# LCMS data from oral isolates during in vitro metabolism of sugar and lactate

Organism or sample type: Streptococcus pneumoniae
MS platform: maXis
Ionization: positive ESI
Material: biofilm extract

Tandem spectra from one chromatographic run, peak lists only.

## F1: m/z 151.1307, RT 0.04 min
peak_list = [(91.0525, 77), (93.0613, 79), (95.0745, 82), (107.0722, 66), (120.0807, 82), (122.0607, 82), (122.0937, 66), (132.0044, 66), (133.9324, 83), (134.0964, 238), (135.1050, 999), (136.1072, 205), (137.1110, 70), (151.1295, 153)]

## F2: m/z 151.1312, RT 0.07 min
peak_list = [(93.0688, 48), (94.0641, 82), (95.0705, 42), (107.0843, 45), (120.0822, 149), (132.0065, 55), (134.0953, 293), (134.9382, 46), (135.1041, 999), (136.1121, 57), (137.1108, 47), (142.0719, 55), (148.1106, 62), (151.1336, 194)]

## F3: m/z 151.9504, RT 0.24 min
peak_list = [(91.0638, 25), (107.0761, 30), (108.0828, 29), (112.0019, 27), (120.0815, 65), (122.0627, 30), (132.0035, 45), (134.0958, 210), (135.1035, 640), (136.1070, 301), (137.1061, 48), (149.1171, 27), (150.0191, 29), (150.1271, 999)]

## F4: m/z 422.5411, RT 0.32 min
peak_list = [(100.9870, 214), (131.0006, 341), (177.9946, 129), (191.0274, 121), (224.9780, 127), (226.0658, 125), (289.9404, 129), (292.9370, 125), (312.9417, 132), (365.1022, 125), (377.0144, 999), (386.0153, 152), (386.0236, 138), (415.9544, 123)]

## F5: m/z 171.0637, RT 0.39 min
peak_list = [(105.0021, 150), (106.0674, 121), (109.0414, 152), (113.9416, 128), (118.9429, 115), (124.0030, 130), (131.9528, 137), (131.9998, 195), (134.0616, 507), (139.0939, 139), (152.0705, 420), (160.0194, 137), (169.0892, 137), (171.0632, 999)]

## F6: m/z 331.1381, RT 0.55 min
peak_list = [(131.0004, 427), (174.9673, 110), (177.0069, 433), (177.0621, 999), (193.0274, 122), (195.0755, 116), (211.1146, 108), (218.0117, 150), (226.8923, 104), (229.0468, 108), (258.0392, 118), (284.9902, 120), (293.0526, 114), (327.1645, 130)]

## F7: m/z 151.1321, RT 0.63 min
peak_list = [(94.0640, 44), (98.9632, 53), (106.0650, 44), (109.0476, 52), (112.9939, 44), (121.0948, 50), (128.0240, 52), (134.0959, 469), (135.1040, 999), (136.1073, 134), (137.0664, 53), (137.1479, 48), (139.0634, 46), (151.1313, 197)]

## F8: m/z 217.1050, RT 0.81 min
peak_list = [(105.9402, 104), (112.9939, 92), (128.9604, 110), (131.9975, 142), (144.0499, 152), (148.9347, 110), (152.9076, 102), (173.9816, 104), (176.9764, 126), (192.9993, 136), (197.1134, 112), (198.9815, 128), (208.9802, 112), (217.1038, 999)]

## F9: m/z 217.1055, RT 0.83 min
peak_list = [(100.9729, 106), (128.9897, 77), (130.0066, 82), (130.9819, 114), (172.0409, 102), (174.9932, 139), (178.9090, 68), (181.1360, 113), (192.9957, 85), (195.0260, 77), (199.0235, 72), (209.0837, 74), (215.1443, 77), (217.1037, 999)]

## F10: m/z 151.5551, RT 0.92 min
peak_list = [(94.0658, 70), (95.0722, 51), (106.0651, 70), (110.0087, 63), (110.0828, 53), (110.9783, 49), (120.0806, 213), (132.0068, 58), (133.0857, 60), (133.9250, 56), (134.0983, 516), (135.1035, 999), (137.1105, 71), (150.0141, 61)]

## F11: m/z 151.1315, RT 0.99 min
peak_list = [(107.0471, 78), (107.0739, 79), (108.0812, 65), (110.0077, 118), (118.0654, 55), (120.0795, 66), (124.0117, 80), (132.0025, 192), (134.0610, 135), (134.0961, 473), (135.1031, 999), (136.1070, 119), (139.9943, 61), (151.1291, 308)]

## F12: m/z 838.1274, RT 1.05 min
peak_list = [(147.0583, 50), (213.0621, 73), (333.9849, 50), (337.2663, 50), (458.8974, 56), (500.5505, 48), (559.8955, 56), (622.0298, 56), (644.0059, 999), (645.0081, 232), (646.0080, 112), (677.9961, 72), (692.4892, 49), (746.5303, 67)]
